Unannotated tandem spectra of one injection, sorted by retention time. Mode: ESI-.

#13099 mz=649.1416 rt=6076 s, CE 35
# mass, Abund
351.413, 6
395.281, 6
553.099, 6
567.175, 7
587.709, 35
589.596, 15
591.659, 9
593.636, 8
594.401, 28
595.079, 7
603.033, 6
603.666, 18
604.538, 22
605.307, 100
613.376, 6
630.451, 14
631.580, 61
633.346, 8

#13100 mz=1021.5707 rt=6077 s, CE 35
# mass, Abund
349.164, 96
507.196, 100
580.540, 48
769.666, 21
790.993, 45
811.130, 21
823.365, 26
865.806, 23
877.248, 63
880.016, 60
931.636, 32
944.751, 39
967.045, 23
985.326, 25
1000.977, 35

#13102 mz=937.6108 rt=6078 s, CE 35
# mass, Abund
608.621, 4
626.728, 5
627.614, 5
683.533, 31
684.543, 61
685.544, 56
686.760, 23
687.609, 11
700.636, 22
701.505, 8
712.717, 6
798.487, 4
921.530, 13
922.769, 100
923.826, 82
925.023, 7

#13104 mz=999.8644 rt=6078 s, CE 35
# mass, Abund
355.164, 10
376.269, 11
490.997, 20
670.438, 5
746.163, 5
771.244, 8
925.923, 13
938.271, 6
964.478, 10
982.564, 100
983.398, 94

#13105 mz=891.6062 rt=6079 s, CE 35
# mass, Abund
287.916, 23
379.232, 70
380.150, 51
397.234, 30
415.159, 21
416.147, 38
635.015, 100
636.350, 98
653.677, 28
654.543, 20
732.678, 28
829.749, 38
846.459, 22
848.499, 55
856.597, 20
873.970, 29
874.686, 47
877.125, 31

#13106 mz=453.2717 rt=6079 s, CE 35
# mass, Abund
389.307, 7
391.439, 54
395.486, 9
407.373, 100
408.836, 12
417.355, 13
434.376, 5
435.404, 90

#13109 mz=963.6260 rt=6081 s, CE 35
# mass, Abund
507.401, 52
571.522, 35
604.908, 79
651.502, 44
654.109, 92
673.723, 31
683.432, 57
699.295, 52
711.817, 56
807.738, 49
819.677, 88
838.955, 84
849.842, 31
905.874, 52
907.589, 100
921.406, 45
933.222, 40
937.569, 64

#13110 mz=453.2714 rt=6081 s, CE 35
# mass, Abund
391.403, 33
393.443, 5
395.305, 12
407.444, 100
409.436, 13
434.856, 8
435.522, 37

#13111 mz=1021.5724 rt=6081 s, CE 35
# mass, Abund
387.414, 22
541.719, 27
579.804, 29
581.413, 34
646.085, 32
653.748, 29
876.108, 24
915.495, 24
927.828, 31
953.821, 17
961.867, 66
1001.235, 58
1003.003, 78
1003.750, 100
1021.577, 17

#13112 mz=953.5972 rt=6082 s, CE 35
# mass, Abund
699.672, 85
937.808, 100

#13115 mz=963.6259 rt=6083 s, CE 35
# mass, Abund
577.577, 15
626.291, 35
635.242, 34
647.574, 10
659.483, 13
732.666, 34
795.445, 24
832.236, 36
847.735, 47
861.635, 25
865.184, 29
919.891, 12
933.108, 11
944.001, 36
945.361, 100

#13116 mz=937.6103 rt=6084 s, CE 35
# mass, Abund
387.986, 7
656.706, 5
683.543, 26
684.612, 85
685.594, 56
686.627, 25
687.926, 12
699.871, 10
700.744, 14
701.764, 14
702.991, 6
712.556, 8
831.052, 5
906.742, 5
922.211, 22
922.847, 72
923.751, 100
924.895, 18

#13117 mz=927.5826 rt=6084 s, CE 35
# mass, Abund
379.349, 100
397.125, 75
583.836, 48
634.671, 90
635.351, 22
653.257, 66
673.726, 12
781.518, 23
782.305, 22
841.056, 14
883.728, 11
884.543, 11
907.000, 45
909.586, 12

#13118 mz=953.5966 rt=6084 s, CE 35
# mass, Abund
679.247, 4
699.636, 49
937.853, 100

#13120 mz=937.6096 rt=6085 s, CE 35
# mass, Abund
683.537, 100
684.663, 5
685.688, 16
699.651, 7
920.062, 4
921.885, 89
922.892, 6
935.930, 8

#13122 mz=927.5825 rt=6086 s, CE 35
# mass, Abund
397.398, 100
537.629, 20
635.267, 28
649.197, 43
653.181, 26
658.873, 35
733.797, 45
781.547, 45
797.456, 31
815.805, 70
855.448, 71
869.674, 36
883.885, 22
891.334, 56
909.724, 32

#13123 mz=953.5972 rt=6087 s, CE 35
# mass, Abund
699.609, 52
937.887, 100

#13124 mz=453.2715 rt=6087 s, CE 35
# mass, Abund
391.411, 11
395.483, 10
407.312, 100
409.339, 5
434.854, 7
435.480, 14

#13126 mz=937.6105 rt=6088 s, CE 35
# mass, Abund
625.382, 4
683.579, 100
684.605, 4
685.737, 14
699.713, 8
921.817, 89
922.616, 6

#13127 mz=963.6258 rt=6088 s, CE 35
# mass, Abund
421.425, 17
581.700, 24
693.910, 41
793.449, 36
871.440, 11
873.521, 29
878.360, 46
889.589, 27
934.193, 15
947.468, 100

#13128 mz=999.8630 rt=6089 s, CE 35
# mass, Abund
582.293, 10
728.375, 7
747.702, 33
940.318, 7
960.074, 9
981.572, 100
982.581, 98
983.834, 7
985.232, 11

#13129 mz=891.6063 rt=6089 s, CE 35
# mass, Abund
379.033, 47
397.115, 35
398.948, 6
415.223, 5
634.990, 100
637.838, 5
653.049, 31
745.531, 10
761.259, 7
787.811, 6
803.958, 9
831.390, 8
846.969, 7
847.913, 6
872.758, 15
873.603, 26
875.591, 11
876.644, 9

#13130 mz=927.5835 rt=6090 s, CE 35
# mass, Abund
379.301, 63
635.390, 51
653.199, 100
769.360, 16
818.719, 28
861.796, 14
867.832, 15
891.177, 48
893.878, 15
909.635, 11

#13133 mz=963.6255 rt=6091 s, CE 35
# mass, Abund
379.116, 13
579.422, 10
581.465, 9
635.206, 20
708.209, 34
787.446, 9
793.776, 16
818.811, 56
858.473, 19
860.165, 55
862.130, 14
893.130, 11
904.935, 20
905.898, 20
918.349, 100
944.173, 41
945.644, 21
946.788, 55

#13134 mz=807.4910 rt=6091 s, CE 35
# mass, Abund
551.694, 12
703.731, 11
717.827, 15
733.941, 12
746.632, 20
747.391, 12
748.663, 17
749.748, 11
760.612, 30
761.388, 48
762.797, 20
763.590, 19
768.820, 15
770.887, 9
779.181, 9
787.012, 14
788.727, 38
789.692, 100

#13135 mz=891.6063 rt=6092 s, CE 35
# mass, Abund
319.391, 6
361.320, 9
379.116, 66
397.216, 35
635.166, 100
637.492, 8
653.202, 16
741.829, 8
745.648, 8
805.342, 9
817.933, 9
829.806, 8
848.095, 8
870.655, 8
872.801, 13
873.638, 27
874.621, 10
875.624, 7

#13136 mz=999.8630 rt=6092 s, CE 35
# mass, Abund
520.455, 5
963.805, 6
980.429, 4
981.713, 100
982.705, 27

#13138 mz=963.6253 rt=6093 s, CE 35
# mass, Abund
343.320, 43
487.360, 28
579.628, 20
679.291, 19
710.453, 18
711.285, 21
806.252, 19
822.841, 24
836.698, 20
849.200, 24
883.976, 32
886.593, 18
904.136, 23
905.715, 35
917.719, 38
918.354, 42
920.729, 19
946.358, 100

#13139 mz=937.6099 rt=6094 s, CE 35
# mass, Abund
625.533, 9
683.673, 100
684.572, 66
685.628, 24
686.715, 12
699.624, 12
700.823, 5
712.646, 5
920.371, 4
921.814, 61
922.797, 73
923.961, 17

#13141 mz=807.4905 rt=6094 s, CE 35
# mass, Abund
248.982, 6
622.427, 5
679.561, 11
687.784, 5
717.259, 6
728.041, 6
745.927, 9
747.239, 15
748.022, 11
762.176, 17
764.636, 6
771.576, 9
773.448, 5
777.536, 9
778.688, 5
789.217, 15
789.829, 100
790.617, 30

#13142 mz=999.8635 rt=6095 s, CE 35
# mass, Abund
413.102, 8
475.793, 8
652.789, 7
669.276, 6
718.472, 8
854.855, 18
956.061, 12
981.526, 100
982.436, 63
985.049, 6
999.850, 17

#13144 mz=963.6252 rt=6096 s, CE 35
# mass, Abund
468.363, 27
477.340, 22
551.542, 34
593.932, 24
712.008, 88
720.612, 28
779.317, 30
799.217, 29
800.797, 22
807.031, 39
818.624, 30
821.339, 23
840.119, 28
864.542, 23
918.268, 100
920.069, 31
945.958, 100
947.073, 51

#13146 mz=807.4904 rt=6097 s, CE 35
# mass, Abund
619.180, 15
651.438, 11
677.629, 11
679.081, 11
717.666, 11
720.036, 12
735.533, 8
746.803, 11
747.713, 25
748.761, 13
760.490, 86
761.360, 100
762.787, 29
771.249, 12
775.580, 17
787.295, 11
788.546, 40
789.663, 65

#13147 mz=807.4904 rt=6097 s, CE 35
# mass, Abund
478.390, 10
537.299, 9
553.503, 12
556.191, 10
593.546, 10
619.810, 10
685.548, 8
693.424, 10
705.659, 8
746.533, 21
747.849, 15
748.758, 20
762.390, 23
763.795, 22
764.638, 11
774.138, 8
789.684, 100
790.734, 60

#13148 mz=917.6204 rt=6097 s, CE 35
# mass, Abund
547.232, 17
607.410, 17
694.077, 29
701.787, 71
741.801, 15
755.931, 37
770.053, 23
787.874, 13
833.924, 52
843.552, 14
846.852, 29
855.606, 35
858.019, 22
871.754, 54
873.750, 35
881.895, 37
897.674, 30
899.867, 100

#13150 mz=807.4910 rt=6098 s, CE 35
# mass, Abund
478.205, 28
677.343, 29
710.629, 16
717.727, 25
733.878, 23
743.858, 17
748.013, 45
749.937, 37
761.344, 24
762.313, 26
763.349, 20
764.692, 17
771.412, 22
772.600, 18
773.786, 20
777.568, 32
789.734, 100
790.592, 52

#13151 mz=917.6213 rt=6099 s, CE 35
# mass, Abund
462.968, 17
477.557, 51
523.482, 9
563.389, 32
649.702, 19
653.030, 15
787.877, 20
788.707, 22
815.881, 41
857.849, 20
860.138, 14
871.871, 50
875.708, 100
899.744, 72

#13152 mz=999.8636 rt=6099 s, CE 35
# mass, Abund
549.743, 6
581.035, 37
939.178, 8
982.669, 100
983.817, 55
985.726, 16

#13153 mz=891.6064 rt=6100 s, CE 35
# mass, Abund
379.082, 54
397.137, 31
535.568, 10
635.066, 100
653.093, 35
745.602, 9
746.586, 12
781.358, 11
806.954, 12
827.070, 9
829.123, 8
831.633, 39
845.679, 12
847.792, 10
857.564, 8
872.723, 21
873.762, 35
874.606, 8

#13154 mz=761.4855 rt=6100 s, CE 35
# mass, Abund
249.214, 23
253.132, 15
275.272, 40
293.117, 34
507.364, 96
511.297, 28
675.019, 22
699.722, 28
701.831, 31
703.555, 33
714.675, 19
715.574, 59
717.741, 68
740.992, 49
743.559, 100
744.731, 24
745.541, 35
746.682, 31

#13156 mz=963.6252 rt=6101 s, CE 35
# mass, Abund
423.384, 31
425.523, 33
575.404, 53
683.431, 38
684.677, 49
704.007, 30
711.842, 79
739.497, 31
755.696, 61
767.671, 37
829.702, 62
877.374, 29
907.245, 75
919.515, 38
933.795, 77
947.104, 64
948.115, 31
949.857, 100

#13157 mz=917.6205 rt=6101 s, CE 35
# mass, Abund
432.318, 39
536.378, 24
627.789, 26
665.537, 33
709.622, 17
759.287, 31
760.354, 17
771.622, 24
773.750, 23
807.423, 30
815.355, 37
836.681, 100
855.446, 67
857.800, 27
871.465, 31
873.859, 45
899.643, 62
901.480, 24

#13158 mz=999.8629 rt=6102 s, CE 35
# mass, Abund
610.473, 17
674.223, 9
847.965, 10
944.724, 11
980.625, 15
982.580, 95
983.528, 100

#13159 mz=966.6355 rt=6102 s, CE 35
# mass, Abund
303.025, 17
426.477, 19
524.474, 19
552.532, 47
580.571, 22
700.880, 28
702.797, 20
711.728, 23
713.807, 72
793.732, 43
888.041, 17
905.162, 18
908.676, 36
920.804, 47
948.098, 67
948.842, 34
949.873, 100
950.881, 56

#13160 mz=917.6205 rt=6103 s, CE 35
# mass, Abund
467.165, 34
625.881, 32
748.120, 45
772.513, 76
794.875, 69
796.477, 36
820.709, 34
855.658, 32
856.636, 80
857.918, 38
859.459, 40
872.228, 36
874.639, 44
878.746, 57
885.949, 32
886.668, 87
900.093, 44
900.809, 100

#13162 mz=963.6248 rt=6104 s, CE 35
# mass, Abund
341.244, 22
357.286, 23
549.437, 18
579.281, 26
699.716, 21
705.832, 15
754.590, 12
781.706, 15
805.656, 36
811.741, 19
819.806, 100
919.445, 27
934.124, 17
945.117, 36
947.283, 60
948.092, 34
949.986, 75
950.677, 13

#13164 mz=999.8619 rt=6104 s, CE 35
# mass, Abund
472.277, 7
556.409, 7
791.474, 9
982.430, 100
983.900, 41

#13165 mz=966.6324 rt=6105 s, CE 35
# mass, Abund
340.974, 16
578.186, 14
617.266, 35
658.308, 31
684.478, 22
712.241, 31
727.687, 14
760.586, 18
792.767, 29
820.617, 52
848.117, 21
875.218, 18
878.964, 48
906.315, 44
920.469, 33
946.608, 33
948.502, 80
950.877, 100

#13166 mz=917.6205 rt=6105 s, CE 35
# mass, Abund
323.148, 26
355.077, 16
379.256, 23
568.086, 28
653.566, 20
662.678, 24
704.080, 18
772.227, 20
818.838, 18
828.996, 33
845.141, 33
855.836, 33
858.545, 54
860.790, 27
872.567, 22
874.617, 52
886.217, 19
900.429, 100

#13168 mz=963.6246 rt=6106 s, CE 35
# mass, Abund
459.432, 23
601.267, 28
654.547, 24
669.836, 21
683.642, 22
699.414, 44
700.064, 42
711.630, 37
721.344, 24
819.461, 96
881.730, 32
887.664, 20
922.059, 16
929.318, 20
944.871, 20
946.521, 16
947.615, 100
950.046, 41

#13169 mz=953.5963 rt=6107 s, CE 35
# mass, Abund
635.109, 7
699.108, 14
699.789, 81
749.618, 5
917.469, 5
937.336, 8
937.963, 100

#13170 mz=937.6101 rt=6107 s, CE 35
# mass, Abund
683.642, 49
684.728, 79
685.698, 74
686.695, 14
687.718, 14
700.535, 10
701.604, 13
860.538, 5
922.823, 100
923.752, 64
924.539, 20

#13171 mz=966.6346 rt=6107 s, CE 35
# mass, Abund
404.770, 53
550.056, 42
580.600, 50
667.170, 63
683.734, 40
695.741, 53
761.466, 40
781.301, 100
806.025, 63
820.823, 67
866.823, 48
891.872, 64
907.553, 44
920.421, 59
932.473, 76
947.809, 41
950.965, 56
963.815, 77

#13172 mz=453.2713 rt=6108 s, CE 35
# mass, Abund
395.418, 10
407.303, 100
408.493, 6
434.528, 5
435.442, 60

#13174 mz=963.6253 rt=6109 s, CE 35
# mass, Abund
582.546, 18
663.740, 25
745.646, 72
747.680, 16
754.832, 25
802.072, 12
845.748, 27
863.657, 33
889.748, 15
903.935, 100
919.625, 38
932.177, 24
946.315, 20
948.778, 30

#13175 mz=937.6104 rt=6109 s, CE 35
# mass, Abund
683.572, 100
685.739, 15
699.638, 12
921.775, 84
922.880, 4
935.915, 6

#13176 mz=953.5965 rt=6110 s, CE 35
# mass, Abund
397.246, 10
634.973, 5
699.100, 8
699.775, 72
937.919, 100

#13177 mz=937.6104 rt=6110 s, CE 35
# mass, Abund
627.861, 6
683.745, 52
684.597, 92
685.681, 89
686.712, 39
687.743, 13
699.403, 5
700.384, 13
701.505, 9
729.920, 8
811.899, 5
921.724, 10
922.787, 100
923.848, 84
924.870, 14

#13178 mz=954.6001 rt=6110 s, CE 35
# mass, Abund
699.681, 80
700.647, 26
937.770, 100
938.924, 38

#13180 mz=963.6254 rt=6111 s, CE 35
# mass, Abund
412.336, 26
549.596, 19
642.836, 32
705.744, 51
757.767, 21
777.687, 18
817.431, 64
867.740, 23
943.214, 14
943.992, 100
945.977, 96

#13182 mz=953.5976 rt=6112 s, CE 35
# mass, Abund
626.055, 11
699.674, 100
937.888, 79

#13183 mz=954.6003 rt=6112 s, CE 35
# mass, Abund
699.675, 82
700.638, 31
937.860, 100
938.757, 43

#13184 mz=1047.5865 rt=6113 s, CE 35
# mass, Abund
807.532, 50
855.054, 48
956.488, 81
959.707, 26
961.828, 72
1026.891, 26
1029.374, 49
1031.520, 24
1032.953, 100
1044.433, 26

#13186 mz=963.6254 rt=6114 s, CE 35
# mass, Abund
495.658, 19
507.387, 27
692.978, 16
711.392, 47
841.719, 56
889.381, 20
916.785, 100
919.547, 34
944.671, 26
945.553, 23
946.501, 62

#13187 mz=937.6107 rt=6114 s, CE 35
# mass, Abund
683.629, 100
685.573, 12
699.751, 9
921.790, 81
922.945, 5
935.906, 7

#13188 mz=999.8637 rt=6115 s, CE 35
# mass, Abund
599.163, 5
770.997, 4
981.596, 100
982.678, 34
984.296, 5

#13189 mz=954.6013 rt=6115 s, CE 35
# mass, Abund
662.099, 4
699.618, 100
700.678, 36
937.102, 4
937.816, 66
938.808, 85

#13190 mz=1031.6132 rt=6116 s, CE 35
# mass, Abund
431.107, 18
485.436, 20
765.811, 18
779.681, 63
825.593, 43
882.565, 15
969.837, 33
976.721, 14
987.818, 100
995.729, 42
1002.098, 16
1012.034, 28
1012.862, 53

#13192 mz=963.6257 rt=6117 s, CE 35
# mass, Abund
344.137, 15
474.357, 18
575.576, 20
662.157, 13
711.477, 50
721.977, 11
845.401, 22
863.101, 18
892.619, 17
903.651, 11
917.949, 100
918.864, 10
920.894, 15
927.771, 10
944.495, 33
945.562, 31
946.746, 39
948.780, 12

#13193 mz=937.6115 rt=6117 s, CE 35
# mass, Abund
670.741, 5
683.569, 100
684.611, 76
685.647, 23
686.527, 11
699.756, 9
700.625, 8
712.742, 4
921.131, 9
921.841, 62
922.797, 93
923.940, 11

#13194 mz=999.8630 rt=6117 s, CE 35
# mass, Abund
424.703, 5
600.142, 10
729.707, 8
733.741, 6
794.335, 7
897.538, 6
938.327, 11
953.601, 6
981.435, 100
982.564, 79

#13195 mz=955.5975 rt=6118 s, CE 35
# mass, Abund
699.922, 26
700.696, 57
701.598, 10
938.864, 100
940.018, 29

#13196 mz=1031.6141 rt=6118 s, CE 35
# mass, Abund
330.860, 26
430.953, 25
511.318, 51
533.540, 100
887.107, 28
931.840, 39
970.412, 61
1010.581, 25
1012.157, 65
1013.535, 89
1014.743, 49

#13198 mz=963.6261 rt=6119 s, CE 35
# mass, Abund
296.233, 9
423.739, 17
565.908, 17
579.332, 16
632.847, 10
748.727, 10
764.236, 10
802.099, 14
823.600, 12
874.546, 13
877.804, 10
895.781, 12
918.174, 100
920.141, 28
932.714, 13
944.034, 9
945.150, 34
946.804, 25

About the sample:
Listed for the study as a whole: Petroselinum crispum, blank sample
Acquired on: LTQ-FT (Thermo Fisher Scientific)
Sample: cultivar: Paramount; treatment: greenhouse grown, 34S labeled; tissue: shoot; organism: Petroselinum crispum
Project: LC-MS analysis of parsley
Accession: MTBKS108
